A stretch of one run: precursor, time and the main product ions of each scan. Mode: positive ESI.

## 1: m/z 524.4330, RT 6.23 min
m/z:
89.0607; 90.0599; 117.0885; 133.0854; 134.0972; 135.0880; 159.9934; 176.0675; 176.9812; 177.1110; 225.0770; 239.1448; 239.1581; 278.0665; 283.1756; 284.1812; 285.1880; 321.0880; 327.2006; 328.2027; 397.0013; 399.2277; 441.2439; 477.4346; 485.3623; 506.3109; 510.1433
Abundance:
88; 10; 5; 100; 10; 7; 9; 7; 5; 47; 6; 17; 9; 8; 98; 17; 7; 6; 10; 7; 7; 5; 5; 7; 10; 16; 7

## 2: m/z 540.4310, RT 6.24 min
m/z:
89.0590; 90.0629; 90.0719; 117.0929; 133.0874; 147.0733; 160.0853; 177.1124; 178.1106; 221.1407; 222.1311; 223.1385; 229.1388; 276.2711; 283.1711; 283.1860; 284.0395; 284.1891; 309.1779; 327.1994; 328.2023; 377.2805; 403.3604; 459.2444; 472.1788; 483.2683; 497.1557; 505.4118; 522.4343; 523.3694; 540.4380
Abundance:
33; 6; 6; 4; 88; 3; 7; 23; 13; 6; 5; 4; 3; 5; 5; 4; 5; 3; 5; 100; 25; 6; 6; 8; 5; 3; 3; 3; 4; 5; 20

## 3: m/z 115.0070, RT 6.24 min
m/z:
77.0375; 89.0421
Abundance:
70; 100

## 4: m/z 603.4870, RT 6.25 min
m/z:
117.0922; 247.2377; 265.2473; 321.2426; 562.3141
Abundance:
16; 18; 16; 100; 15

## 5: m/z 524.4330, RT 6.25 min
m/z:
89.0591; 131.0702; 133.0878; 134.0912; 150.0226; 160.0774; 161.1343; 174.0521; 177.1147; 178.1233; 181.0529; 196.1264; 205.9856; 221.1325; 239.1475; 255.1459; 278.0691; 280.0895; 283.1752; 284.1749; 284.2463; 327.1754; 327.2029; 380.1109; 410.9545; 480.3195; 487.2548; 505.5301; 506.3052; 507.3100; 508.3115; 510.0590
Abundance:
100; 6; 61; 6; 5; 5; 5; 9; 32; 5; 7; 8; 6; 5; 13; 6; 18; 8; 77; 30; 5; 5; 51; 7; 7; 9; 5; 9; 8; 12; 7; 7

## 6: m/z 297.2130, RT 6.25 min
m/z:
95.0848; 109.1039; 133.1110; 143.0896; 145.1047; 147.1111; 157.0988; 159.1160; 171.1136; 171.1241; 172.1188; 173.1290; 174.0894; 185.1301; 199.1538; 202.1700; 211.1452; 213.1652; 214.1624; 214.1741; 215.1682; 215.8827; 215.8959; 226.1710; 227.1795; 228.1808; 241.1939; 242.1982; 255.2045; 256.2590; 266.2503; 268.2241; 269.2230; 281.0495; 282.1198; 283.0414
Abundance:
6; 6; 6; 6; 8; 5; 10; 10; 25; 5; 5; 9; 5; 13; 10; 5; 5; 38; 6; 6; 5; 5; 14; 5; 100; 21; 38; 10; 12; 17; 5; 5; 9; 64; 8; 5

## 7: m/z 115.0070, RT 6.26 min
m/z:
77.0446; 89.0404; 113.1549
Abundance:
65; 73; 100

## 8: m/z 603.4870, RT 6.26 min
m/z:
186.0991; 191.1785; 257.0816; 275.2006; 321.2356; 442.3995; 460.9460; 532.0708; 600.7469
Abundance:
56; 58; 100; 55; 97; 62; 50; 47; 58

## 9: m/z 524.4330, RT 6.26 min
m/z:
81.0691; 89.0612; 121.1000; 133.0855; 145.0825; 177.1113; 201.0604; 211.1499; 221.1349; 222.0802; 241.1506; 262.2451; 278.0565; 278.0740; 282.2766; 283.0465; 283.1745; 284.1682; 295.1385; 313.3260; 327.2025; 392.4099; 400.2395; 402.1228; 411.2170; 466.3228; 477.3622; 506.2903
Abundance:
7; 54; 5; 100; 9; 21; 7; 10; 5; 6; 6; 7; 5; 8; 8; 22; 75; 9; 5; 7; 41; 6; 5; 8; 6; 6; 5; 7

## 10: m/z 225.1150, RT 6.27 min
m/z:
98.9649; 99.9692; 120.0916; 137.9643; 141.9316; 143.9598; 145.9477; 156.0941; 166.0734; 169.0987; 169.1076; 171.1204; 181.0642; 181.1021; 182.1047; 183.0359; 183.1141; 184.1194; 185.1336; 187.0570; 190.9980; 195.1147; 196.1143; 196.1285; 197.1344; 198.1378; 207.0330; 208.0326; 209.0242; 209.0368; 209.0687; 209.1304; 210.1293; 211.1514; 212.1483; 212.1593
Abundance:
10; 42; 9; 10; 9; 9; 11; 13; 12; 14; 14; 18; 9; 14; 24; 33; 100; 22; 22; 15; 25; 20; 18; 18; 22; 17; 52; 13; 9; 13; 19; 30; 19; 9; 11; 15

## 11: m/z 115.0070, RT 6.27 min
m/z:
69.0833; 73.0438; 77.0397; 89.0386
Abundance:
95; 56; 100; 69

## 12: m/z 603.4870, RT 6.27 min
m/z:
95.0821; 95.0914; 123.1131; 177.1154; 203.1416; 207.0715; 216.0285; 270.0580; 278.1789; 283.1502; 309.2176; 313.2647; 321.2353; 322.1249; 323.2449; 344.2642; 348.2568; 356.2591; 362.0172; 376.3098; 383.3529; 384.1716; 436.3266; 455.2448; 524.2981; 545.4097; 565.3644; 586.4213
Abundance:
47; 52; 33; 33; 29; 26; 31; 33; 50; 24; 40; 65; 30; 38; 47; 42; 34; 25; 29; 38; 37; 29; 32; 25; 100; 28; 38; 25

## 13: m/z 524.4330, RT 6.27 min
m/z:
89.0615; 133.0761; 133.0884; 135.0865; 160.0757; 177.1143; 195.1228; 223.0608; 224.0275; 224.0674; 239.1426; 266.1382; 280.0604; 281.0536; 282.2740; 283.0447; 283.1762; 284.0523; 284.1735; 285.0505; 314.3328; 327.1842; 327.1987; 328.2042; 332.9475; 345.2293; 417.0418; 429.3809; 483.3224; 485.3405; 492.2194; 506.3232
Abundance:
100; 27; 70; 10; 12; 39; 20; 9; 16; 16; 34; 11; 11; 25; 15; 46; 65; 11; 17; 11; 11; 10; 12; 13; 11; 11; 14; 10; 11; 14; 10; 26

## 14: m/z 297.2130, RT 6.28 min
m/z:
227.1787; 256.2688; 281.0516; 282.0522; 283.0509
Abundance:
7; 4; 100; 28; 15

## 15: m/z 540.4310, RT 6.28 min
m/z:
77.0370; 83.0915; 89.0599; 133.0860; 133.0960; 134.0882; 135.1148; 139.1094; 176.0709; 177.1115; 241.1921; 258.0914; 281.0920; 283.1817; 284.0393; 287.2368; 289.2514; 327.2044; 327.2396; 328.2032; 407.2612; 476.3323; 485.3253; 503.2577; 522.4296; 523.3353; 523.4210; 523.4484; 524.4687; 524.4929
Abundance:
10; 7; 28; 71; 14; 16; 6; 6; 6; 36; 7; 6; 8; 13; 8; 6; 6; 100; 6; 12; 9; 11; 7; 11; 9; 7; 20; 9; 13; 7

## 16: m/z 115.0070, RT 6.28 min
m/z:
73.0500; 77.0383; 89.0389; 92.0510
Abundance:
12; 100; 9; 18

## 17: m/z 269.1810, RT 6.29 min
m/z:
97.0628; 135.1207; 139.0215; 155.0896; 158.1491; 170.1108; 171.1214; 173.1328; 184.1195; 185.1315; 189.1207; 194.9819; 197.1326; 200.1559; 209.0188; 209.0325; 210.0043; 210.9993; 211.0150; 213.1630; 228.2358; 229.0473; 230.1390; 240.8152; 250.9827; 252.9702; 253.1583; 254.2010
Abundance:
26; 24; 30; 36; 36; 44; 24; 36; 42; 34; 29; 44; 31; 37; 66; 100; 26; 26; 72; 74; 57; 37; 87; 26; 35; 35; 35; 33

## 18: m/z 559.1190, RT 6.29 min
m/z:
558.4807; 559.1329; 559.3810; 559.4737
Abundance:
2; 100; 2; 2

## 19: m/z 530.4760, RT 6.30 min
m/z:
259.2439; 260.2470; 276.2695; 277.2719; 474.3105
Abundance:
18; 3; 100; 22; 8

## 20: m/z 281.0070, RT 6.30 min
m/z:
67.0551; 145.0702; 158.0675; 201.0443; 202.0502; 203.0523; 224.1144; 236.0885; 239.9113; 241.9007; 266.9989; 267.0108
Abundance:
12; 15; 11; 83; 100; 15; 25; 12; 24; 13; 52; 22

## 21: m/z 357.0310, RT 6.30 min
m/z:
73.0453; 125.9953; 216.8758; 233.8775; 245.1999; 248.2232; 250.9591; 255.8747; 267.0007; 268.0000; 268.9970; 269.9984; 279.1068; 281.1194; 286.0071; 287.0118; 306.9386; 315.0929; 324.9869; 326.9724; 326.9944; 327.9613; 327.9798; 340.0465; 341.0198; 342.0067; 342.0225; 343.0197
Abundance:
13; 3; 4; 6; 3; 5; 3; 6; 56; 100; 59; 21; 3; 4; 4; 6; 3; 6; 12; 4; 5; 3; 3; 5; 69; 7; 12; 7

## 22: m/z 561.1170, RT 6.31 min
m/z:
93.0686; 105.0701; 109.0979; 131.0490; 132.0529; 135.1183; 145.0647; 145.1003; 147.0709; 157.0673; 171.0822; 171.1117; 183.0793; 183.0893; 185.0943; 197.0961; 209.0983; 223.1086; 223.1219; 237.1230; 265.2532; 278.1807; 279.1714; 281.1902; 441.8122; 474.9838; 475.0157; 475.9913; 543.4186; 544.4266; 559.1281; 559.4882
Abundance:
13; 10; 10; 51; 15; 36; 47; 18; 16; 33; 35; 14; 36; 18; 20; 14; 15; 33; 11; 17; 37; 10; 100; 18; 26; 13; 28; 11; 12; 11; 34; 15

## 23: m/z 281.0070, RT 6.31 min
m/z:
95.0850; 109.1031; 110.1096; 147.1156; 201.0461; 202.0500; 210.1015; 213.1665; 221.1309; 239.9084; 241.9069; 266.9988
Abundance:
11; 10; 12; 16; 47; 100; 12; 10; 9; 13; 18; 21

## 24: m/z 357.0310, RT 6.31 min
m/z:
119.0907; 133.1009; 137.0922; 165.0905; 173.1655; 177.0848; 201.1716; 207.0976; 215.8654; 229.1239; 233.1537; 236.1559; 266.9956; 267.9999; 268.9918; 269.0186; 269.9832; 271.0587; 286.0154; 313.2786; 315.0960; 315.1305; 316.2386; 326.9807; 327.0010; 327.9536; 327.9744; 329.1888; 339.0425; 341.0179; 341.1283; 342.0185; 342.2815; 343.0177; 355.2711; 357.0327
Abundance:
6; 12; 6; 13; 5; 5; 6; 5; 12; 11; 6; 9; 19; 49; 50; 8; 15; 5; 8; 6; 16; 5; 5; 5; 5; 6; 5; 6; 9; 100; 8; 13; 6; 11; 7; 6

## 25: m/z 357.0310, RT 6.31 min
m/z:
107.0825; 137.0925; 151.1078; 210.0344; 215.8612; 221.1595; 245.2368; 249.2153; 256.2139; 261.2236; 267.0006; 267.9968; 268.9805; 269.0007; 270.0009; 270.0513; 286.0026; 286.0264; 311.0676; 313.2139; 315.0923; 317.9436; 324.9908; 326.9660; 327.6561; 328.0621; 328.2144; 341.0167; 342.0210; 343.0134
Abundance:
4; 5; 7; 4; 11; 5; 4; 5; 4; 7; 27; 54; 4; 18; 14; 5; 4; 4; 5; 4; 4; 5; 6; 6; 4; 5; 5; 100; 31; 16

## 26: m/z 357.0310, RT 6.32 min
m/z:
73.0482; 81.0707; 149.1087; 160.1166; 165.1053; 189.0952; 199.0892; 216.8581; 219.1360; 245.0418; 255.8701; 266.2521; 267.0013; 267.9962; 268.9929; 269.0046; 273.8703; 285.7042; 299.2413; 301.2058; 310.0371; 324.9948; 326.9625; 341.0174; 342.0130; 343.0104; 344.0143; 355.2852
Abundance:
15; 8; 7; 8; 8; 15; 8; 10; 16; 15; 12; 8; 39; 100; 28; 21; 14; 9; 7; 8; 18; 11; 18; 93; 14; 23; 10; 20

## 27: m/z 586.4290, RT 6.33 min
m/z:
418.2517; 474.3147; 475.3180; 476.3197; 530.3765; 531.3792; 532.3807
Abundance:
10; 100; 29; 5; 79; 30; 7

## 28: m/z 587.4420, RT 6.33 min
m/z:
418.2530; 419.2592; 474.3148; 475.3164; 476.3182; 530.3774; 531.3799; 532.3844; 587.4411
Abundance:
12; 3; 100; 40; 9; 77; 38; 8; 17

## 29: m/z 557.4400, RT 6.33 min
m/z:
81.0687; 123.1186; 125.0992; 131.0828; 147.1095; 183.1231; 187.1441; 263.1919; 265.2578; 276.2664; 277.2696; 284.2215; 291.2370; 303.2399; 317.2498; 319.2521; 321.2718; 331.2573; 350.3207; 361.3131; 365.2693; 373.3125; 376.3190; 391.3009; 420.3194; 432.2469; 474.3710; 521.4540; 523.4434; 539.4487; 540.4370; 541.4692
Abundance:
72; 57; 39; 38; 63; 33; 39; 41; 40; 100; 44; 36; 57; 35; 38; 33; 34; 60; 34; 36; 39; 41; 49; 54; 40; 66; 57; 36; 33; 82; 49; 53

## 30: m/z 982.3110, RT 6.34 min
m/z:
73.0476; 207.0294; 221.0888; 223.0641; 267.0001; 267.9982; 268.9903; 281.0530; 282.0530; 341.0168; 342.0232; 343.0149; 355.0697; 356.0727; 357.0693; 371.1001; 372.0993; 429.0869; 430.0860; 431.0932
Abundance:
6; 7; 3; 6; 20; 3; 4; 21; 6; 39; 9; 4; 100; 21; 12; 11; 4; 21; 6; 5

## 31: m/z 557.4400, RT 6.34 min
m/z:
109.0967; 133.1056; 161.1359; 197.1317; 199.1105; 211.1632; 261.2193; 270.1963; 276.2758; 277.2206; 279.2408; 291.2278; 305.2444; 317.2611; 319.2323; 347.2971; 353.1534; 356.2741; 360.3020; 373.3011; 413.3037; 416.3713; 425.3635; 433.3351; 451.3479; 457.0980; 473.3645; 487.3840; 519.5606; 521.4342; 524.3907; 538.5187; 539.4301; 539.4524
Abundance:
42; 64; 47; 43; 43; 44; 56; 49; 57; 75; 45; 65; 83; 61; 41; 44; 45; 55; 60; 49; 44; 44; 60; 45; 48; 54; 54; 41; 43; 72; 44; 46; 56; 100

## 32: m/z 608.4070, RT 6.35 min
m/z:
131.0837; 135.0841; 145.0651; 147.0825; 149.0464; 181.0995; 199.1438; 207.1183; 221.0849; 221.1374; 231.1338; 233.0824; 237.1501; 239.1415; 241.1614; 249.1296; 251.1785; 253.1975; 267.1386; 267.1817; 275.2010; 277.1583; 281.0565; 293.2240; 295.1685; 309.1859; 377.3240; 378.3226; 503.8514; 533.4410; 551.3488; 552.3358; 561.4175; 561.4570; 565.4594; 593.4614
Abundance:
4; 6; 6; 7; 5; 6; 4; 7; 6; 10; 5; 24; 5; 8; 5; 8; 13; 7; 6; 6; 5; 36; 5; 10; 16; 28; 100; 22; 4; 5; 9; 5; 30; 7; 5; 35

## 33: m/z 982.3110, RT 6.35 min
m/z:
207.0314; 266.9993; 281.0509; 282.0596; 341.0164; 342.0246; 343.0062; 343.0209; 355.0692; 356.0702; 357.0631; 371.1045; 372.1043; 415.0341; 429.0889; 430.0979; 431.0848
Abundance:
5; 23; 36; 5; 49; 10; 4; 6; 100; 30; 9; 9; 5; 4; 23; 10; 6

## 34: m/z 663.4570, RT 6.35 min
m/z:
122.1063; 161.0985; 184.0673; 191.1169; 282.2762; 363.3321; 495.2613; 551.3239; 552.3428; 561.3932; 607.3898; 608.3979; 609.3962; 622.4523; 623.4113; 633.6044; 648.6273; 649.1320; 663.4647
Abundance:
2; 2; 1; 2; 2; 2; 4; 22; 5; 1; 42; 18; 3; 2; 2; 2; 2; 2; 100

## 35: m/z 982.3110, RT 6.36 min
m/z:
73.0480; 207.0291; 223.0621; 266.9990; 281.0531; 282.0553; 283.0487; 326.9698; 341.0181; 342.0182; 343.0185; 355.0727; 356.0729; 357.0697; 371.0999; 415.0453; 429.0870; 430.0963; 431.0931
Abundance:
3; 6; 6; 23; 40; 9; 7; 3; 41; 10; 5; 100; 26; 12; 6; 3; 20; 9; 4

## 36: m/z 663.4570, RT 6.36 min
m/z:
109.1089; 148.0645; 171.1199; 201.1393; 235.1140; 252.2669; 265.2538; 270.2716; 279.1730; 282.2753; 284.1032; 309.2401; 346.1752; 351.2254; 384.3762; 460.4106; 495.2037; 495.2664; 496.2749; 539.3148; 551.3289; 552.3358; 602.5030; 607.3931; 608.3905; 609.3968; 612.6336; 646.5992; 648.6403; 661.4312; 661.4615; 663.4639
Abundance:
2; 1; 1; 1; 1; 1; 1; 1; 1; 3; 1; 1; 1; 1; 1; 2; 1; 11; 1; 1; 17; 8; 1; 26; 11; 4; 2; 1; 2; 1; 2; 100

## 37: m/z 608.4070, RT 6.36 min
m/z:
113.0662; 140.1469; 157.0998; 195.1207; 207.1093; 212.1455; 221.0913; 233.0786; 239.1463; 249.1613; 251.1758; 252.1838; 253.1952; 277.1611; 283.2397; 293.2227; 295.1699; 297.2590; 301.2026; 309.1810; 331.2215; 355.0520; 355.0709; 377.3184; 377.3416; 378.3190; 379.3277; 393.6913; 408.0993; 417.0385; 486.2177; 495.2592; 552.3445; 561.4273; 593.4360; 593.4631
Abundance:
17; 13; 22; 48; 23; 15; 21; 19; 37; 13; 15; 15; 19; 47; 14; 18; 19; 14; 14; 37; 20; 14; 15; 100; 23; 51; 16; 19; 20; 14; 14; 14; 17; 20; 17; 26

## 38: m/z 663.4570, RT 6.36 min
m/z:
95.0866; 232.1103; 232.1308; 270.0775; 282.2843; 285.1429; 300.2890; 323.2278; 353.2553; 365.1701; 368.3925; 384.3831; 401.2348; 409.1948; 416.2481; 495.2733; 549.5365; 551.3284; 552.3349; 561.3325; 577.6681; 582.4865; 590.6380; 596.4644; 607.3845; 607.5618; 608.3963; 613.9920; 617.4348; 621.0724; 621.4472; 646.4776; 648.6331; 661.5522; 663.4626
Abundance:
1; 1; 1; 1; 2; 1; 3; 1; 1; 1; 3; 1; 1; 3; 1; 2; 1; 14; 4; 2; 1; 1; 1; 1; 19; 1; 10; 1; 3; 1; 1; 2; 4; 1; 100

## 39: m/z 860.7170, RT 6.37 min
m/z:
301.2150; 579.4395; 580.4440; 581.4539; 582.4589
Abundance:
6; 79; 34; 100; 33

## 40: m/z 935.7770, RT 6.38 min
m/z:
157.0691; 163.1428; 274.2255; 283.2649; 312.3058; 330.1594; 337.2710; 597.4686; 609.3834; 637.4656; 637.4938; 638.4814; 639.4939; 640.5139; 653.4811; 655.4693; 655.4965; 656.4977; 918.6041; 933.7097; 934.2044
Abundance:
30; 31; 33; 27; 27; 31; 64; 35; 53; 40; 34; 76; 94; 53; 100; 35; 85; 32; 27; 47; 41

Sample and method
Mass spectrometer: Xevo TQ MS
Run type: blank
Dataset: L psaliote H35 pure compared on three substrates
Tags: Hyperparasite fungi
